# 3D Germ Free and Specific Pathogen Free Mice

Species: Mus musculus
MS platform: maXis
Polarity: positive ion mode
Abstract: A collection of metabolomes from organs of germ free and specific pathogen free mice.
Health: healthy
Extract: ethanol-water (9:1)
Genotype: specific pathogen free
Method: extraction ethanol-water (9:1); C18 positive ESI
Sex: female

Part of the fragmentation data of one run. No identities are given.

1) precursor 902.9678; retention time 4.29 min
strong (>30%): 357.2121
medium (5-30%): 359.2192 836.9257 480.2738 462.2659 809.4833 541.2960 411.6796 471.2932 155.1161 286.1373 647.2976 215.1680 226.1195 538.2771 596.3492 773.4010 203.1438 384.2072 556.3326 642.8714 530.2579 334.1655 469.2374 699.8745 823.4389 182.0880 617.3185

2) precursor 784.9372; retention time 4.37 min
strong (>30%): 480.2763 538.2791 516.3002 481.2789
medium (5-30%): 539.2834 462.2663 498.2906 482.2771 533.3250 463.2687 540.2784 464.2691 271.0590 126.0213 517.2988 355.2578 521.2731 182.1038 549.3115 499.2938 540.7679 653.9081 203.1321 217.1023 273.9213 594.8121 326.2614 328.1204

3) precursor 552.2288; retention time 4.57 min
strong (>30%): 552.2291
medium (5-30%): 183.1479 423.1927 519.2148 257.1285 286.1858 253.1279 351.1714 371.0310 534.3020 508.8851 212.1054 506.2115 120.0803 125.0670 386.2393 543.7398 162.1052 121.0866 428.2169 518.3048 129.0977 229.1157 460.2282 184.0879 211.1453 355.1685 395.0952

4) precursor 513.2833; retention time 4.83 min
strong (>30%): 462.2669 337.2491
medium (5-30%): 319.2413 480.2762 463.2726 208.0621 227.1424 213.1604 241.1951 159.1162
weak (<5%): 227.1807 126.0205 462.3502 300.1286 420.2179 229.1533 254.2039 338.2615 136.0734 209.1307 241.1595 355.2620 340.1507 255.1757 353.2392 498.2814 464.2799 198.1370

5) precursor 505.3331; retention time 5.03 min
strong (>30%): 505.3354
medium (5-30%): 268.1384 353.2875 105.0716 331.1338 159.0998 88.0418 197.1729 104.0512 200.1737 121.0800 145.1001 213.0761 190.0756 303.1566 183.1245 242.0648 311.1869 149.1338 175.1223 350.2256 110.0668 368.6949 386.0945 415.2801 107.0883 222.9135 229.1234

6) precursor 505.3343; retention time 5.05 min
strong (>30%): 505.3326
medium (5-30%): 245.1024 111.0785 120.0846 253.1689 155.0812 447.5202 233.1611 201.1607 209.0558 460.2588 173.1315 201.2045 370.2770 116.0693 313.6782 144.0486 173.0949 212.9051 244.0672 255.2131 321.0367 353.2839 110.0752 145.0978 159.0948 304.0504 99.0933

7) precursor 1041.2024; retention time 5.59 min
strong (>30%): 632.9100 632.4102 817.5831 855.5264 856.5283
medium (5-30%): 818.5844 633.4113 836.5499 837.0509 837.5596 373.2738 799.5591 355.2631 391.2812 633.9191 634.9145 632.4980 838.0444 634.4203 857.5266 389.3711 837.1848 356.2690 819.5797 633.0125 374.2836 839.5655 623.4058

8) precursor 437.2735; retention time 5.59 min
strong (>30%): 355.2605 427.1927 356.2666
medium (5-30%): 409.1859 227.1810 213.1692 308.9121 410.1833 144.0940 145.1051 161.1348 327.2354 209.1340 361.6905 207.0465 167.1089 191.1406 243.1800 163.8741 148.1210 171.1157 407.1883 372.4432 395.3524 127.0758 242.1334 301.0286 175.1409

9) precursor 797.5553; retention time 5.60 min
strong (>30%): 355.2609 373.2725
medium (5-30%): 356.2675 374.2753 337.2503 353.2511 391.2848
weak (<5%): 355.9676 435.1887 306.3564 123.1228 580.7786 199.1487 391.3584 119.0370 358.1983 130.0487 307.7358 318.8680 326.2616 355.3409 110.0690 96.9991 316.0840 457.2319 621.3148 235.1109 184.1078

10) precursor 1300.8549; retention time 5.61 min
strong (>30%): 839.5645 840.5616 897.5253
medium (5-30%): 489.2344 841.5815 898.5269 431.2713 842.5746 892.5908 899.5153 355.2549 732.6486 893.5311 485.3366 839.8042 488.3000 873.2719 484.3280 432.2703 855.5258 245.1338 490.2369 392.8307 894.5648 819.5923 527.8798 817.5822 818.5854

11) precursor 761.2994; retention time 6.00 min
strong (>30%): 475.1720 299.1393 300.1419
medium (5-30%): 129.1008 476.1811 202.1251 547.9483 285.1313 300.7911 213.1579 215.1097 131.0892 157.0234 189.0743 132.1016 245.1216 207.1094 327.1603 286.1594 201.0865 85.0078 143.0129 193.1275 244.1609 359.2228 655.0587 337.1482 142.0920

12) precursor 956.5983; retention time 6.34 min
strong (>30%): 564.3052
medium (5-30%): 565.3105 505.2289 566.3080 169.0450 229.0873 517.7299 506.3543 506.2176 508.3244 569.4266 634.6993 104.1040 475.5009 136.0858 507.2359 627.3539 316.2004 590.2780 672.9954 564.4108 597.7827 608.2139 268.1582 441.2805 567.3079 415.2763 808.5656

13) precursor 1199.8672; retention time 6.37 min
strong (>30%): 415.2816 807.5756 808.5776 416.2834
medium (5-30%): 809.5767 433.2913
weak (<5%): 417.2834 434.2946 415.3342 810.5681 522.2812

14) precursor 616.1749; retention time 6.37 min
strong (>30%): 616.1763 357.2776
medium (5-30%): 614.1806 557.1641 558.1658 358.2852 559.1738 131.0866 295.1222 436.0224 146.0452 393.6936 163.1090 157.1252 305.9911 166.0877 516.3169 311.1835 613.3607 221.9175 258.1524 438.1710 119.0847 215.1472 221.1453 431.3487 317.1237 411.2022

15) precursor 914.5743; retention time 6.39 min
strong (>30%): 337.2710
medium (5-30%): 522.2792 338.2765 132.1010 823.5408 824.5393 415.2790 825.5698 524.2810 881.4985 517.3152 458.2357
weak (<5%): 302.9459 522.1680 106.0480 524.3944 341.2151 542.3364 516.3098 193.1687 324.2576 432.2440 457.2169 107.0966 286.8319 353.2233 215.1940 260.0503

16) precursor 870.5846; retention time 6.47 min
strong (>30%): 337.2740 542.3222 478.2920 338.2742
medium (5-30%): 337.0571 184.0745 437.1888 483.2520 361.2705 146.9839 479.3105 543.3347 193.0889 485.2657 328.7011 544.3228 520.3331 233.1434 522.3641 453.9529 339.2943 382.0635 736.1834 326.2622 428.7486 460.3622 304.1932 292.1254

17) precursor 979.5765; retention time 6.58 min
strong (>30%): 502.2922 478.2896 503.2967
medium (5-30%): 479.2977 484.2749 361.2748 520.3399 460.2832 543.3243 338.2724 337.2775 480.2904 542.3292 216.0620 501.2724 504.2996 500.2700 485.2924 218.0699 362.2769 505.3038 370.2540 328.1924 263.2712 488.2545 357.2092 665.8568 186.0738

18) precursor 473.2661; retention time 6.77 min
strong (>30%): 433.2318
medium (5-30%): 415.2134 434.2344 313.2726 467.2081 195.0025 371.1691 369.2834 249.1400 145.9973 449.1914 322.3990 436.7079 314.2759 136.9267 394.1240
weak (<5%): 377.0980 416.2199 151.1410 114.1351 295.9514 338.2803 428.1760 434.2713 448.7704 253.0996 322.9953 419.1583

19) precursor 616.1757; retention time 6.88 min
strong (>30%): 616.1746
medium (5-30%): 184.0723 443.8349 559.1628 313.2975 104.1085 192.9666 459.2498 333.0061 301.1659 176.9498 191.0632 475.2114 313.2272 438.2743 479.3180 72.0855 191.1044 491.1757 146.9809 255.0603 555.1672 526.4179 195.1487 227.1865 574.3601 614.1780 245.0678

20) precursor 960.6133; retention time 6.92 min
strong (>30%): 480.3075
medium (5-30%): 481.3092 339.2875 522.3544 462.2940 340.2927 463.2958 184.0744 523.3577 502.2905
weak (<5%): 482.3189 420.2551 482.2715 419.2480 440.3107 496.3390 339.1470 216.0599 338.3092 732.9168 466.0383 462.3610 480.1155 481.3757 330.8229 503.2997 520.3226 483.3175

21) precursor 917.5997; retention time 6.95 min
strong (>30%): 480.3061 438.2975 339.2890 481.3099 462.2941
medium (5-30%): 104.1103 544.3336 308.2866 439.3019 523.3670 460.0592 483.3581 546.3606 184.0710 706.3737 521.3195 496.3410 479.9365 157.0707 261.1448 463.2987 522.3702 560.6121 155.8598 311.1560 547.3342 592.8174 284.2978

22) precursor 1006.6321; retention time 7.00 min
strong (>30%): 522.3543 523.3585
medium (5-30%): 524.3609 104.1085 184.0698 544.3331 545.3398 480.3533 518.3154 523.4236
weak (<5%): 502.3262 525.3627 1003.6835 585.2066 505.3544 496.3413 519.3123 627.5085 523.2188 531.3422 495.2600 524.2637 568.2949 526.3823 98.9825 466.9099 462.3294 393.2678

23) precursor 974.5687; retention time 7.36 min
strong (>30%): 341.3025 526.3105 524.3666 421.2700 184.0736 527.3181 106.0489
medium (5-30%): 342.3144 508.3036 422.2712 526.3771 570.2763 971.6640 308.2871 88.0412 155.0096 175.0936 285.9876 423.2684 682.1548 508.4030 224.0311 914.5632 157.9462 354.2959 307.7220 260.0604 509.3010

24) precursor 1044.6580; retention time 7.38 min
strong (>30%): 526.3112 341.3056 106.0510 508.3090
medium (5-30%): 527.3149 524.3711 421.2668 546.3488 548.2957 482.3208 528.3016 342.3166 897.4934 354.3023 461.2693 420.1971 572.3263 560.2968 341.2155 224.0313 916.5308 562.3110 346.8122 958.5408 344.3548 504.3116 521.2877 341.3587

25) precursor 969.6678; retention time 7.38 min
strong (>30%): 483.3278 482.3212 969.6707 484.3325 342.3091 341.3037 464.3146
medium (5-30%): 343.3037 421.2768 504.3087 465.3163 485.3306 466.3376 524.3668 966.7220 353.2386 155.0146 234.1764 526.3050 746.5587 169.0290 364.1828 444.3727 284.2090 227.1723 175.1386 216.0700 461.1727

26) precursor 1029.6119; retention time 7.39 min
strong (>30%): 504.3047 548.2939 546.3515 482.3238
medium (5-30%): 505.3096 547.3551 483.3669 524.3674 461.2729 341.3069 549.3037 551.3130 570.2987 504.8803 514.0656 548.3486 609.2697 482.3665 550.3140 474.2976 530.2956 1027.6351 527.3004 140.0474 472.4120 548.2228 464.3161 524.4331

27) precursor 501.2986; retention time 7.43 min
strong (>30%): 461.2639
medium (5-30%): 443.2528 341.3045 462.2695 195.0052 327.2934 145.9995 444.2570 308.9417
weak (<5%): 140.1051 499.3616 237.3018 145.0454 334.1074 338.0358 469.2418 187.0244 342.3097 344.8789 394.4008 398.9418 242.9541 384.2502 381.3028 176.9914 190.9156 496.5625 339.2759

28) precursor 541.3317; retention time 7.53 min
strong (>30%): 104.1070 541.3329 487.2741
medium (5-30%): 341.3104 364.0242 334.9586 506.3577 228.9912 459.2254 181.0217 477.3235 254.9939 258.0314 342.3027 95.0822 525.3568 162.9407 164.9905 479.0274 532.3877 63.9686 242.2849 513.8153 180.9575 539.1652 169.1399 100.9281 252.9129

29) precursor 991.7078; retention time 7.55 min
strong (>30%): 524.3688 525.3727
medium (5-30%): 104.1061 546.3543 526.3721 547.3546 527.3712 468.3380
weak (<5%): 645.3915 525.9722 184.0684 234.0058 367.3148 504.7680 105.1166 604.2819 490.3445 527.4092 482.3223 546.4110 512.2899 524.2458 498.2243 339.1216 780.5454 408.7721 355.2248 543.3367

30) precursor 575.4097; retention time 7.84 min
strong (>30%): 575.4119
medium (5-30%): 184.0729 412.7320 279.1938 258.1142 242.2785 369.3594 234.1698 124.9987 110.1064 225.0436 193.0497 234.9705 186.0846 306.2379 490.6693 301.1456 375.6976 573.3193 178.9388 503.1521 373.1781 557.2460 373.2319 573.7383 414.2721 573.3702 133.1131

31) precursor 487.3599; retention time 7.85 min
strong (>30%): 487.3609
medium (5-30%): 313.2740 218.7519 257.1895 131.0027 137.1316 387.0647 456.3234 329.1943 219.0842 319.3194 427.2063 181.1183 230.1512 155.0172 481.9171 198.1040 233.0705 204.0060 136.9315 226.1608 445.4000 163.0712 110.9803 244.2323 303.1781 339.1880 446.2688

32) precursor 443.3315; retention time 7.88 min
strong (>30%): 443.3315
medium (5-30%): 147.1162 136.0784 293.2811 120.9860 336.0208 311.1942 121.0997 134.9795 258.8718 409.3591 314.2771 249.9594 320.9763 313.2137 315.1693 362.4356 311.3064 256.1827 200.0726 218.1786 424.3303 441.3016 360.3156 165.0569 313.2911

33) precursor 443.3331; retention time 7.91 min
strong (>30%): 443.3324
medium (5-30%): 131.0047 139.1030 98.9904 233.9753 155.0144 157.0405 441.2975 216.0550 230.1929 246.9483 171.1130 145.0954 330.8265 272.7218 313.2805 324.0212 303.7108 421.3340 402.7976 319.2051 364.3605 340.2095 367.1966 441.3725
weak (<5%): 225.1659 314.2664 217.0525

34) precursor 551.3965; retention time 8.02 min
strong (>30%): 374.2580 374.7572 243.1444 375.2653
medium (5-30%): 206.1268 337.2043 197.1178 244.1453 548.2508 131.0001 377.2632 104.1070 449.3016 177.1621 252.1457 149.0103 335.1692 376.2573 197.9865 394.2033 112.0256 340.3421 246.2152 393.2212 438.3008 337.2681 411.1997 375.3132

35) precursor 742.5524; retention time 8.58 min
strong (>30%): 385.2602 386.2580 379.2814 385.7602 384.1908
medium (5-30%): 387.2562 253.1353 380.2855 386.7621 385.1955 265.2519 382.2906 381.2867 254.1336 413.2193 414.2202 388.7596 384.2641 415.2185
weak (<5%): 383.2877 339.2885 388.2745 402.2118 107.0864 237.2372 386.1566 387.7554 601.5103

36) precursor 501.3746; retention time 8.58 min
strong (>30%): 501.3771
medium (5-30%): 145.0477 424.2200 254.2204 184.0755 167.0679 185.0802 331.1668 239.0409 282.1615 288.1263 327.1816 319.2125 207.9428 299.1520 343.1898 415.2361 357.2227 339.2207 327.1313 335.1252 499.3299 140.0661 163.8513 204.1138 359.7237 424.1913
weak (<5%): 183.0387

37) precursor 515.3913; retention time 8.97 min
strong (>30%): 515.3918
medium (5-30%): 240.1057 221.2698 449.2004 283.2577 121.0999 291.0661 229.0246 312.1526 459.3048 298.2624 415.2607 229.2292 374.2895 145.0741 512.5020 264.1505 428.1681 89.0089 281.9480 466.9321 211.0185 411.2763 366.1010 469.3148 189.0196 340.0157 513.3631

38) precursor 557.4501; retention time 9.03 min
strong (>30%): 301.2104
medium (5-30%): 302.2129 319.2206
weak (<5%): 164.0649 303.2186 225.0585 492.1593 102.0154 172.9929 437.3640 162.9921 555.1880 439.0909 93.0271 126.8831 182.9524 437.0024 266.1795 160.9153 301.2813 553.8488 183.0394 301.3282 268.9987 106.9649 168.0480 238.8809 213.2735

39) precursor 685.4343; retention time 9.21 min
strong (>30%): 184.0725 685.4332
medium (5-30%): 371.2761 215.0892 233.1662 445.1466 184.1158 327.2101 204.9352 264.2696 183.2187 416.2653 375.2856 391.3150 304.9904 387.2009 232.1696 162.9009 269.8994 117.0895 291.2081 683.3437 389.2383 569.3475 347.2931 349.1812 328.2213 563.3765

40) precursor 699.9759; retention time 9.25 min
strong (>30%): 184.0747
medium (5-30%): 186.1237 111.9477 233.1713 220.8707 86.0965 70.0730 244.1638 309.2058 341.2961 184.1133 233.0278 331.2320 203.1267 339.1767 133.1041 343.2194 389.2890 639.5221 175.0989 285.8028 366.1388 215.1358 356.1248 696.9374 699.9781 133.0835 327.2176

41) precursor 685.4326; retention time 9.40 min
strong (>30%): 685.4349
medium (5-30%): 184.0721 205.1029 651.9978 149.0003 564.9728 311.1869 564.4202 243.9367 243.0712 249.1835 634.2185 680.6489 282.2780 551.4517 144.0723 173.1205 140.9046 516.3195 315.1800 445.2856 683.3848 404.0230 261.1891 267.2280 284.8051 341.2954 342.7660

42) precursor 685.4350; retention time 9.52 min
strong (>30%): 685.4356
weak (<5%): 184.0749 585.4881 636.4895 299.2072 186.0768 98.0671 185.8951 497.2800 194.1979 585.1755 679.6393 200.9426 310.3079 359.3959 547.3619 263.1369 371.2765 244.1234 472.8784 267.2610 571.8743 144.0750 363.2728 664.0125 158.1237 365.3140 158.9622

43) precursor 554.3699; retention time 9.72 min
strong (>30%): 554.3718 264.2642
medium (5-30%): 80.0546 551.3838 188.0990 291.1977 511.3719 538.5417 384.0699 113.1263 229.2137 367.3069 166.0927 198.0504 104.1100 148.9323 251.2557 430.1726 190.8986 337.2731 209.0475 231.1377 282.2830 328.1994 447.0995 534.5431 354.2697 313.1861

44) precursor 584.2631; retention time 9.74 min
strong (>30%): 299.1386 286.1282
medium (5-30%): 300.1400 301.1533 239.0870 559.8823 170.0876 328.1423 293.0872 201.1004 211.0790 240.0963 335.1324 280.2581 287.1319 123.8784 251.9088 283.3414 138.0632 218.2404 581.4545 271.1630 167.0653 283.1125 354.2178 240.1209 584.2616 568.1154

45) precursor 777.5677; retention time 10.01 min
strong (>30%): 184.0727 777.5695
medium (5-30%): 603.4072 183.9890 89.0613 117.0889 109.1022 229.1416 212.1342 176.1377 97.1008 178.8644 118.0911 597.4815 655.8717 116.9898 214.0552 775.3721 115.0734 252.8846 607.4023 90.9566 215.1414 385.2645 420.8975 221.1423 242.8514 126.0225

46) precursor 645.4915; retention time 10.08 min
strong (>30%): 645.4916
medium (5-30%): 226.9568 341.3029 135.0031 630.6164 273.0575 95.0863 548.1583 184.8994 255.2996 264.2640 266.8488 280.9013 238.8294 443.1588 469.9960 514.0292 642.5580 168.0821 449.2599 133.0814 316.1448 176.0633 436.9539 481.2631 286.8393 407.3396 429.2511

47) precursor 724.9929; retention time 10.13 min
strong (>30%): 685.4321 686.4385
medium (5-30%): 687.4323 664.4600 87.0452 203.1299 200.1204 235.2447 201.1197 663.4308
weak (<5%): 229.1684 177.1139 430.7168 145.0834 224.1735 233.1730 101.0938 284.8150 435.2792 204.1331 282.8124 258.1603 190.9068 518.9877 368.7825 143.0291 175.1459 685.6675

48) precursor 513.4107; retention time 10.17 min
strong (>30%): 513.4108
medium (5-30%): 408.7820 426.8007 484.0525 469.3271 277.0955 308.8107 511.2869 172.1364 181.9509 205.0035 318.7685 444.8121 458.9719 363.7835 365.1616 510.7118 165.8291 451.3596 274.2702 343.1307 379.8279 511.4083 151.0773 310.7314 242.8452 262.7498 336.8046

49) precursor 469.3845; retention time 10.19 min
strong (>30%): 469.3830
medium (5-30%): 284.8153 98.9864 371.1534 332.2272 286.8216 232.9941 385.3723 465.2404 426.3512 466.3558 359.1919 172.1181 199.0560 382.3501 296.9039 383.3147 341.2956 402.1435 466.2657 162.9135 342.3099 430.9977 433.4029 446.0789 299.1758 437.9379 169.0649

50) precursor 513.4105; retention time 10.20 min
strong (>30%): 513.4122
medium (5-30%): 229.8130 274.8169 430.9648 444.8262 471.7960 496.7918 124.9358 304.9799 183.9459 204.8725 176.0311 209.0763 190.8740 257.2686 453.8036 256.2525 285.7990 361.1234 344.7969 244.2846 399.8148 482.1429 315.8152 426.7984 252.8685 335.1939 162.8754

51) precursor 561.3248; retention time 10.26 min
strong (>30%): 559.3800 561.3233
medium (5-30%): 559.5182 323.2377 559.2746 458.7627 298.2685 369.7531 106.1461 137.1545 172.0371 190.8985 409.2017 473.2745 142.9316 394.0207 135.0049 162.9996 264.8545 516.3289 201.1648 479.7144 321.2751 343.2665 269.9612 284.8318 472.0780 177.1272
